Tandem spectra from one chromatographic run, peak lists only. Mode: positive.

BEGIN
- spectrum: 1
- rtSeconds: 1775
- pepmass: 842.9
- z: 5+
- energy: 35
830.8 (rel. 100.0),
833.9 (rel. 64.1),
1024.2 (rel. 61.0),
819.2 (rel. 47.0),
1019.6 (rel. 41.5),
1023.5 (rel. 34.6),
832.4 (rel. 30.8),
826.9 (rel. 30.4),
998.9 (rel. 28.2),
825.3 (rel. 25.7),
1020.3 (rel. 24.4),
1015.2 (rel. 23.6),
829.9 (rel. 22.5),
822.7 (rel. 21.8),
814.0 (rel. 17.4),
827.7 (rel. 17.3),
816.1 (rel. 16.9),
995.1 (rel. 16.7)
END

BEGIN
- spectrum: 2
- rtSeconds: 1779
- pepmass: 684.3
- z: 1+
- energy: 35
474.2 (rel. 100.0),
342.2 (rel. 17.3),
552.2 (rel. 8.2),
377.2 (rel. 3.7)
END

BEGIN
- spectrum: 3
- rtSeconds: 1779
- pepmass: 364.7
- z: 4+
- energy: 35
448.4 (rel. 100.0),
442.4 (rel. 28.3)
END

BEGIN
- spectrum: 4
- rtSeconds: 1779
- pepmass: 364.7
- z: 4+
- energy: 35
448.4 (rel. 100.0),
442.5 (rel. 22.3)
END

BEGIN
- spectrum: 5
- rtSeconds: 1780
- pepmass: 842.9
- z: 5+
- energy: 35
830.5 (rel. 100.0),
1024.1 (rel. 85.2),
1019.5 (rel. 63.0),
833.9 (rel. 50.1),
819.8 (rel. 47.5),
822.0 (rel. 43.2),
819.1 (rel. 36.4),
832.5 (rel. 28.5),
1012.1 (rel. 24.7),
827.5 (rel. 23.1),
816.5 (rel. 20.3),
825.4 (rel. 20.1),
806.6 (rel. 20.1),
833.3 (rel. 19.5),
999.0 (rel. 19.0),
826.8 (rel. 18.9),
813.2 (rel. 18.2),
1015.8 (rel. 18.0)
END

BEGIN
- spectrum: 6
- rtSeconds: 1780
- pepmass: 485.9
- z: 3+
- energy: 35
589.5 (rel. 100.0),
645.9 (rel. 52.4),
672.0 (rel. 44.5),
646.5 (rel. 43.3),
663.1 (rel. 36.7),
442.5 (rel. 36.6),
421.7 (rel. 31.4),
431.2 (rel. 29.3),
654.8 (rel. 23.4),
655.5 (rel. 23.3),
607.6 (rel. 22.3),
580.6 (rel. 17.9),
598.5 (rel. 17.6),
478.4 (rel. 16.3),
448.5 (rel. 12.5),
632.0 (rel. 10.7),
345.7 (rel. 9.4),
414.5 (rel. 7.9)
END

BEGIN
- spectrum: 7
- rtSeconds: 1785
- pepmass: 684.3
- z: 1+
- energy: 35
474.2 (rel. 100.0),
342.1 (rel. 16.0),
552.3 (rel. 10.3)
END

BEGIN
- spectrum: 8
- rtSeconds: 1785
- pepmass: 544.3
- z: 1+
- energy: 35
526.1 (rel. 100.0),
286.1 (rel. 98.8),
437.2 (rel. 79.0),
455.2 (rel. 11.7),
508.2 (rel. 9.9),
197.1 (rel. 8.2),
409.2 (rel. 5.2),
169.0 (rel. 4.9)
END

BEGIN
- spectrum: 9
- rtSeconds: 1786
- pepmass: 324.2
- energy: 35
268.1 (rel. 100.0),
212.1 (rel. 3.3),
306.0 (rel. 3.2)
END

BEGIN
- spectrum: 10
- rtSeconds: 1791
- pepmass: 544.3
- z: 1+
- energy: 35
286.2 (rel. 100.0),
526.1 (rel. 90.7),
437.1 (rel. 68.5),
508.1 (rel. 14.3),
455.1 (rel. 10.7),
197.0 (rel. 9.1),
409.2 (rel. 6.9),
169.1 (rel. 5.2)
END

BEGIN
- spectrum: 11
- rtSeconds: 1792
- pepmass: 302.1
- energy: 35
181.0 (rel. 100.0),
285.0 (rel. 10.1),
293.0 (rel. 8.0),
283.9 (rel. 6.9),
212.9 (rel. 3.0)
END

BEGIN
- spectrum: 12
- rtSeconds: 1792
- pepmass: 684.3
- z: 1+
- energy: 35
474.2 (rel. 100.0),
475.2 (rel. 45.1),
342.1 (rel. 14.8),
552.2 (rel. 9.8),
343.2 (rel. 5.9),
553.3 (rel. 5.2),
377.1 (rel. 3.4)
END

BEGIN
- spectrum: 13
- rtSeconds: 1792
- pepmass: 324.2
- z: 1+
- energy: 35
268.1 (rel. 100.0),
306.1 (rel. 4.2),
212.1 (rel. 4.0)
END

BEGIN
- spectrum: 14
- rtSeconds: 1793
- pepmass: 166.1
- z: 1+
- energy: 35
119.9 (rel. 100.0),
148.9 (rel. 4.5)
END

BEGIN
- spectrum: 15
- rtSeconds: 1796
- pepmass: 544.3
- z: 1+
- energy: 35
526.2 (rel. 100.0),
286.1 (rel. 95.9),
437.1 (rel. 73.6),
508.3 (rel. 19.8),
455.2 (rel. 15.6),
197.0 (rel. 10.6),
409.1 (rel. 5.6),
532.3 (rel. 4.6),
509.0 (rel. 4.2),
506.9 (rel. 4.0),
169.0 (rel. 3.7)
END

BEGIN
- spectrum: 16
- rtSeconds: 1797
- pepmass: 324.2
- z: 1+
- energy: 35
268.1 (rel. 100.0),
306.1 (rel. 5.6)
END

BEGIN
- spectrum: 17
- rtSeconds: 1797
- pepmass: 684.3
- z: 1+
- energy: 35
474.2 (rel. 100.0),
475.3 (rel. 54.2),
342.1 (rel. 17.0),
552.2 (rel. 10.7),
553.2 (rel. 7.7),
343.2 (rel. 5.9),
377.2 (rel. 3.5)
END

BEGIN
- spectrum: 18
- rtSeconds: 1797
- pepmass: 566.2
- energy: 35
548.2 (rel. 100.0),
530.2 (rel. 9.5),
380.2 (rel. 6.4)
END

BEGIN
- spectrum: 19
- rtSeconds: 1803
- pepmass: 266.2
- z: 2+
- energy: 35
257.7 (rel. 100.0),
222.1 (rel. 23.8),
310.2 (rel. 20.5)
END

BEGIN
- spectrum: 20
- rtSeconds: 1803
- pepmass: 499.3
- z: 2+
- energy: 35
575.2 (rel. 100.0),
476.1 (rel. 92.6),
405.2 (rel. 86.0),
234.1 (rel. 54.4),
700.5 (rel. 52.6),
704.3 (rel. 52.6),
276.2 (rel. 42.1),
386.2 (rel. 35.5),
490.2 (rel. 35.3),
504.4 (rel. 34.6),
481.2 (rel. 29.1),
251.9 (rel. 20.0),
396.2 (rel. 16.5),
350.8 (rel. 15.4),
387.3 (rel. 14.6),
832.3 (rel. 12.7),
547.2 (rel. 12.2),
558.6 (rel. 10.0)
END

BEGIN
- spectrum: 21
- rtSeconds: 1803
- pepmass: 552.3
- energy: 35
342.2 (rel. 100.0),
245.1 (rel. 5.0)
END

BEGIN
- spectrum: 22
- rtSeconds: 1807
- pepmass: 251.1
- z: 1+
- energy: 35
234.1 (rel. 100.0),
88.9 (rel. 13.9),
192.0 (rel. 7.4),
163.0 (rel. 6.9),
113.9 (rel. 5.9),
71.9 (rel. 3.5)
END

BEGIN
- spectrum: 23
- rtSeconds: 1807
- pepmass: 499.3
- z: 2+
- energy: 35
476.2 (rel. 100.0),
575.2 (rel. 92.0),
405.2 (rel. 81.5),
704.3 (rel. 62.7),
700.4 (rel. 48.1),
276.1 (rel. 47.4),
490.3 (rel. 43.7),
504.3 (rel. 37.7),
386.3 (rel. 29.9),
832.2 (rel. 21.1),
234.1 (rel. 19.8),
350.7 (rel. 17.7),
492.3 (rel. 14.6),
396.2 (rel. 14.5),
703.0 (rel. 14.3),
447.9 (rel. 13.2),
481.4 (rel. 13.0),
547.2 (rel. 11.1)
END

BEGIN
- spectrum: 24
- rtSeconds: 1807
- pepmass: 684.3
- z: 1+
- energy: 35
474.2 (rel. 100.0),
342.2 (rel. 13.5),
552.4 (rel. 7.7),
377.2 (rel. 3.4)
END

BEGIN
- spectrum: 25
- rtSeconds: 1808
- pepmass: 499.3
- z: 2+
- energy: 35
476.1 (rel. 100.0),
575.2 (rel. 92.7),
490.2 (rel. 86.9),
405.2 (rel. 86.3),
704.2 (rel. 63.7),
276.1 (rel. 54.8),
504.3 (rel. 42.1),
700.4 (rel. 38.6),
386.4 (rel. 35.8),
481.3 (rel. 34.9),
832.3 (rel. 29.9),
576.2 (rel. 27.1),
350.8 (rel. 25.6),
477.1 (rel. 24.4),
705.4 (rel. 16.3),
701.5 (rel. 15.8),
234.1 (rel. 14.4),
547.2 (rel. 14.3)
END

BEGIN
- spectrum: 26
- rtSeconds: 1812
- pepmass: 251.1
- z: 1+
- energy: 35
234.1 (rel. 100.0),
89.0 (rel. 13.1),
192.0 (rel. 7.8),
162.9 (rel. 7.1),
113.9 (rel. 6.0)
END

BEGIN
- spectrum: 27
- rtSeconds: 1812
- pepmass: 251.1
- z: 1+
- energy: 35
235.0 (rel. 100.0),
88.9 (rel. 9.0),
193.0 (rel. 5.7),
164.0 (rel. 5.7),
89.8 (rel. 4.8),
115.0 (rel. 4.4),
113.9 (rel. 3.7)
END

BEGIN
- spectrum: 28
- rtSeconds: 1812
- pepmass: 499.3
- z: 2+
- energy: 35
575.2 (rel. 100.0),
286.1 (rel. 90.2),
476.2 (rel. 85.4),
704.1 (rel. 80.3),
405.3 (rel. 72.3),
276.2 (rel. 47.8),
700.5 (rel. 44.5),
504.3 (rel. 36.5),
702.6 (rel. 32.4),
490.4 (rel. 29.3),
350.7 (rel. 29.0),
410.1 (rel. 26.1),
386.2 (rel. 25.4),
573.3 (rel. 19.9),
481.1 (rel. 16.9),
234.2 (rel. 14.3),
252.0 (rel. 13.1),
486.4 (rel. 12.0)
END

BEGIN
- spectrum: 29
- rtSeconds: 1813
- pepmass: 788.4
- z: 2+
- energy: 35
714.9 (rel. 100.0),
1333.5 (rel. 59.6),
770.6 (rel. 52.1),
706.2 (rel. 44.1),
697.2 (rel. 30.0),
885.5 (rel. 28.1),
715.6 (rel. 27.7),
1087.4 (rel. 27.3),
1050.3 (rel. 22.9),
691.4 (rel. 22.7),
986.6 (rel. 22.4),
1334.5 (rel. 21.0),
692.3 (rel. 20.8),
1215.6 (rel. 19.8),
648.1 (rel. 19.0),
1329.5 (rel. 17.9),
665.1 (rel. 16.1),
1051.4 (rel. 15.9)
END

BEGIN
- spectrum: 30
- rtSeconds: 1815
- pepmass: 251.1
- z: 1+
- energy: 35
234.1 (rel. 100.0),
88.9 (rel. 12.2),
192.1 (rel. 7.0),
163.0 (rel. 6.8),
113.9 (rel. 6.0),
114.9 (rel. 3.2)
END

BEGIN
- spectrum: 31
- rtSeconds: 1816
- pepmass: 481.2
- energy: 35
319.1 (rel. 100.0),
277.2 (rel. 4.9)
END

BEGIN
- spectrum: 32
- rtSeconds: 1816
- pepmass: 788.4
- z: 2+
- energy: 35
714.8 (rel. 100.0),
1333.5 (rel. 91.8),
706.3 (rel. 53.9),
770.6 (rel. 46.6),
1087.5 (rel. 45.6),
697.2 (rel. 38.5),
715.5 (rel. 37.9),
1334.5 (rel. 32.8),
691.5 (rel. 29.6),
986.3 (rel. 29.4),
1215.4 (rel. 28.2),
526.3 (rel. 27.5),
701.1 (rel. 23.7),
885.2 (rel. 20.9),
1050.4 (rel. 20.2),
590.2 (rel. 18.3),
761.7 (rel. 17.5),
1329.7 (rel. 16.8)
END

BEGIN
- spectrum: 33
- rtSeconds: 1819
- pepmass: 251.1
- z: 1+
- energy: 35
235.0 (rel. 100.0),
88.9 (rel. 8.9),
193.1 (rel. 6.8),
163.9 (rel. 5.2),
114.9 (rel. 4.5),
89.9 (rel. 4.2),
113.9 (rel. 4.2)
END

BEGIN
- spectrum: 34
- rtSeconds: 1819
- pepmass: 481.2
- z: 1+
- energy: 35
319.1 (rel. 100.0),
277.2 (rel. 5.9)
END

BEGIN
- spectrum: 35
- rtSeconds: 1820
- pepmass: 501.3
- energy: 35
251.1 (rel. 100.0),
483.3 (rel. 54.9),
288.2 (rel. 52.3),
491.8 (rel. 26.4),
286.6 (rel. 25.7),
465.7 (rel. 24.5),
484.7 (rel. 24.5),
475.0 (rel. 24.0),
407.6 (rel. 21.2),
412.4 (rel. 21.2),
287.5 (rel. 20.9),
438.6 (rel. 17.9),
365.9 (rel. 17.8),
408.5 (rel. 14.9),
457.3 (rel. 14.6),
492.4 (rel. 13.5),
445.1 (rel. 12.7),
234.0 (rel. 11.9)
END

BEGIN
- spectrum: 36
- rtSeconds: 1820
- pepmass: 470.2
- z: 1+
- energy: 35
308.1 (rel. 100.0),
452.2 (rel. 86.3),
351.2 (rel. 39.6),
455.2 (rel. 28.4),
449.3 (rel. 28.0),
357.3 (rel. 21.7),
213.9 (rel. 20.8),
395.5 (rel. 17.7),
323.1 (rel. 17.7),
314.0 (rel. 17.4),
460.8 (rel. 17.4),
260.3 (rel. 16.3),
425.3 (rel. 16.3),
453.2 (rel. 13.2),
461.5 (rel. 13.0),
332.6 (rel. 12.8),
255.7 (rel. 10.8),
186.0 (rel. 10.2)
END

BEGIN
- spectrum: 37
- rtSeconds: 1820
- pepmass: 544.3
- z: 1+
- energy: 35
286.2 (rel. 100.0),
526.2 (rel. 94.6),
437.1 (rel. 79.3),
455.1 (rel. 16.8),
508.2 (rel. 14.5),
197.0 (rel. 7.9),
169.1 (rel. 5.1),
535.5 (rel. 5.1),
534.9 (rel. 5.0),
462.1 (rel. 4.6),
509.4 (rel. 3.5),
478.9 (rel. 3.4),
405.1 (rel. 3.3),
408.9 (rel. 3.3),
495.0 (rel. 3.3),
531.5 (rel. 3.2)
END

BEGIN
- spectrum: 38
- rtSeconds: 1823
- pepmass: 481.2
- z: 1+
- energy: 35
319.1 (rel. 100.0),
277.1 (rel. 5.2)
END

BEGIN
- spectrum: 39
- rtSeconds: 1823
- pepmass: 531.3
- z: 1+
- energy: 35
293.2 (rel. 100.0),
222.1 (rel. 23.1),
513.4 (rel. 12.3)
END

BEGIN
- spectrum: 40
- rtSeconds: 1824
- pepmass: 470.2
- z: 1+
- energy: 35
452.2 (rel. 100.0),
308.0 (rel. 81.7),
460.8 (rel. 38.2),
442.4 (rel. 35.4),
272.1 (rel. 22.4),
290.2 (rel. 22.0),
445.3 (rel. 21.1),
461.7 (rel. 15.6),
247.3 (rel. 15.0),
340.0 (rel. 13.8),
425.9 (rel. 13.0),
455.8 (rel. 12.8),
351.2 (rel. 12.7),
342.4 (rel. 12.4),
383.1 (rel. 11.0),
438.1 (rel. 10.7),
415.8 (rel. 8.3),
169.2 (rel. 7.7)
END

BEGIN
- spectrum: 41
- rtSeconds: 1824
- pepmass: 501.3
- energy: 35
251.1 (rel. 100.0),
483.1 (rel. 45.8),
287.0 (rel. 44.3),
491.9 (rel. 37.8),
369.1 (rel. 32.6),
288.2 (rel. 31.8),
484.3 (rel. 24.9),
477.3 (rel. 24.0),
352.4 (rel. 22.4),
460.7 (rel. 21.6),
286.0 (rel. 19.7),
472.3 (rel. 16.8),
493.3 (rel. 15.4),
387.8 (rel. 14.8),
257.0 (rel. 14.2),
486.9 (rel. 14.1),
299.3 (rel. 13.8),
419.3 (rel. 12.7)
END

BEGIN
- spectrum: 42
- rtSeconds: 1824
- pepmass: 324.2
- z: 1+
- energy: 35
268.1 (rel. 100.0)
END

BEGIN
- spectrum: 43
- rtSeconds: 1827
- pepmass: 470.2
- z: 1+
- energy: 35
308.3 (rel. 100.0),
451.8 (rel. 57.0),
452.6 (rel. 49.7),
457.8 (rel. 32.0),
460.9 (rel. 29.8),
431.3 (rel. 28.1),
378.8 (rel. 27.7),
389.2 (rel. 27.6),
449.4 (rel. 23.6),
442.3 (rel. 21.6),
284.3 (rel. 21.2),
329.4 (rel. 17.6),
456.6 (rel. 17.5),
397.8 (rel. 17.3),
272.3 (rel. 17.1),
351.3 (rel. 17.0),
349.2 (rel. 16.3),
453.5 (rel. 16.3)
END

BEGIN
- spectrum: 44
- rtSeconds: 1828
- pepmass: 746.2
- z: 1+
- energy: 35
261.0 (rel. 100.0),
733.4 (rel. 30.4),
397.0 (rel. 22.6),
674.9 (rel. 22.4),
632.0 (rel. 21.4),
450.9 (rel. 21.1),
311.0 (rel. 19.5),
389.1 (rel. 18.3),
665.1 (rel. 17.4),
655.9 (rel. 16.6),
710.5 (rel. 16.1),
728.1 (rel. 15.5),
734.1 (rel. 15.0),
286.9 (rel. 14.5),
371.0 (rel. 14.0),
636.3 (rel. 13.5),
562.8 (rel. 13.4),
680.2 (rel. 13.3)
END

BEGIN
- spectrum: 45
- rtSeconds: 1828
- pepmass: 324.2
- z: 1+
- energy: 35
268.1 (rel. 100.0),
212.1 (rel. 3.1)
END

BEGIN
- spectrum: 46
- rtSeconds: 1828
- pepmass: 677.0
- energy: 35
659.4 (rel. 100.0),
514.3 (rel. 66.4),
321.1 (rel. 59.2),
490.6 (rel. 47.1),
595.2 (rel. 43.0),
631.6 (rel. 42.9),
559.1 (rel. 38.2),
636.4 (rel. 37.5),
339.1 (rel. 36.1),
653.8 (rel. 33.7),
496.2 (rel. 33.7),
668.4 (rel. 31.8),
658.3 (rel. 31.3),
618.4 (rel. 29.7),
545.4 (rel. 29.3),
576.4 (rel. 28.9),
632.8 (rel. 28.1),
606.5 (rel. 25.6)
END

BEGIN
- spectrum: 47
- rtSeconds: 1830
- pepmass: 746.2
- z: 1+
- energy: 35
260.9 (rel. 100.0),
450.9 (rel. 20.6),
728.0 (rel. 19.6),
370.7 (rel. 13.6),
563.2 (rel. 9.9),
701.1 (rel. 9.3),
473.5 (rel. 9.2),
406.8 (rel. 8.4),
715.8 (rel. 8.2),
648.7 (rel. 6.4),
286.8 (rel. 5.4),
657.7 (rel. 5.3),
733.6 (rel. 5.3),
723.3 (rel. 5.2),
665.9 (rel. 5.1),
526.4 (rel. 4.9),
639.1 (rel. 4.9),
594.9 (rel. 4.8)
END

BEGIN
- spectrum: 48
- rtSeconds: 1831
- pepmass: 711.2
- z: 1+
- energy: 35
682.3 (rel. 100.0),
693.2 (rel. 86.8),
613.2 (rel. 49.2),
658.5 (rel. 47.2),
405.1 (rel. 45.7),
690.4 (rel. 45.7),
314.1 (rel. 43.6),
488.2 (rel. 41.0),
551.7 (rel. 40.7),
442.7 (rel. 40.1),
692.6 (rel. 38.5),
651.7 (rel. 35.6),
657.3 (rel. 32.0),
694.0 (rel. 30.5),
582.1 (rel. 29.8),
435.2 (rel. 29.8),
612.2 (rel. 29.8),
659.1 (rel. 29.5)
END

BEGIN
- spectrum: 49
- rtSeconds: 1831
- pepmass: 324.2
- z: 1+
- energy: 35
268.1 (rel. 100.0),
212.1 (rel. 3.1)
END

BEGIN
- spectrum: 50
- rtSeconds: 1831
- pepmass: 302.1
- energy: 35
181.0 (rel. 100.0),
284.1 (rel. 7.6)
END

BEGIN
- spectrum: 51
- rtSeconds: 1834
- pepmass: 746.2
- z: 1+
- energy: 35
260.9 (rel. 100.0),
370.9 (rel. 10.8),
406.7 (rel. 9.4),
388.8 (rel. 8.7),
286.9 (rel. 7.8),
728.3 (rel. 7.4),
311.1 (rel. 7.1),
250.8 (rel. 7.0),
414.8 (rel. 7.0),
710.6 (rel. 6.8),
396.8 (rel. 6.4),
726.4 (rel. 6.4),
451.3 (rel. 6.0),
322.0 (rel. 5.3),
581.1 (rel. 5.1),
685.2 (rel. 4.8),
734.4 (rel. 4.5),
690.0 (rel. 4.3)
END

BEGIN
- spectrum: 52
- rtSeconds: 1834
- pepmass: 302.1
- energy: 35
181.0 (rel. 100.0),
284.0 (rel. 4.8),
292.5 (rel. 3.6),
293.2 (rel. 3.0)
END

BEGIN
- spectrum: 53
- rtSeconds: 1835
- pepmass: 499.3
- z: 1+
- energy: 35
286.1 (rel. 100.0),
410.2 (rel. 30.2),
197.0 (rel. 14.4),
357.2 (rel. 13.7),
481.2 (rel. 7.8),
169.1 (rel. 6.0)
END

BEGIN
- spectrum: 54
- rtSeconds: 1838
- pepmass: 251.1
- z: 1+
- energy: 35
234.0 (rel. 100.0),
88.9 (rel. 12.8),
192.1 (rel. 8.7),
114.0 (rel. 6.9),
162.9 (rel. 6.8)
END

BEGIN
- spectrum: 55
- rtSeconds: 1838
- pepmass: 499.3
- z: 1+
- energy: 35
286.1 (rel. 100.0),
410.3 (rel. 31.1),
357.2 (rel. 15.8),
197.0 (rel. 13.7),
481.2 (rel. 8.9),
169.1 (rel. 5.2)
END

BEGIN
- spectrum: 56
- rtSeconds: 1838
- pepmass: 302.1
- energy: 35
181.0 (rel. 100.0),
292.9 (rel. 6.2),
284.1 (rel. 3.6)
END

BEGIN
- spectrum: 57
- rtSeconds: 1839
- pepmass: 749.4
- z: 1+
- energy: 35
499.2 (rel. 100.0),
700.5 (rel. 19.6),
286.2 (rel. 11.2),
712.4 (rel. 5.3),
696.8 (rel. 3.4)
END

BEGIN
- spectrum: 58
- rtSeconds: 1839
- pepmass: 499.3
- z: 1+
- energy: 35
251.1 (rel. 100.0),
287.2 (rel. 50.1),
483.5 (rel. 46.4),
288.2 (rel. 34.8),
286.2 (rel. 31.7),
491.9 (rel. 24.8),
411.5 (rel. 20.8),
434.6 (rel. 18.7),
443.3 (rel. 16.1),
481.6 (rel. 16.0),
396.2 (rel. 15.1),
401.5 (rel. 12.4),
492.8 (rel. 12.3),
445.2 (rel. 12.1),
380.9 (rel. 11.7),
450.2 (rel. 11.4),
412.3 (rel. 10.0),
429.0 (rel. 9.8)
END

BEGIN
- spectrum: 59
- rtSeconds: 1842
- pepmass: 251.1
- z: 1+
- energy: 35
234.1 (rel. 100.0),
88.9 (rel. 13.1),
192.1 (rel. 8.4),
162.9 (rel. 6.4),
113.9 (rel. 5.5)
END

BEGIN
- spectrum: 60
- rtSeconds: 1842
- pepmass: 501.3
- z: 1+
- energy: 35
484.4 (rel. 100.0),
252.1 (rel. 80.4),
492.7 (rel. 61.0),
251.2 (rel. 59.9),
493.5 (rel. 24.5),
464.8 (rel. 22.0),
458.1 (rel. 19.4),
427.3 (rel. 17.1),
478.4 (rel. 16.5),
260.1 (rel. 15.7),
231.0 (rel. 15.4),
462.9 (rel. 15.3),
355.1 (rel. 14.7),
395.8 (rel. 14.0),
332.5 (rel. 12.7),
242.2 (rel. 12.3),
344.3 (rel. 11.9),
367.0 (rel. 10.8)
END

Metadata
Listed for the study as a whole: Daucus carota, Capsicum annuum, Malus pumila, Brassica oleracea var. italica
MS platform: LTQ-FT (Thermo Fisher Scientific)
This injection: organism: Capsicum annuum; tissue: fruit; isolate: KDRI2022_SE62_KP008
Title: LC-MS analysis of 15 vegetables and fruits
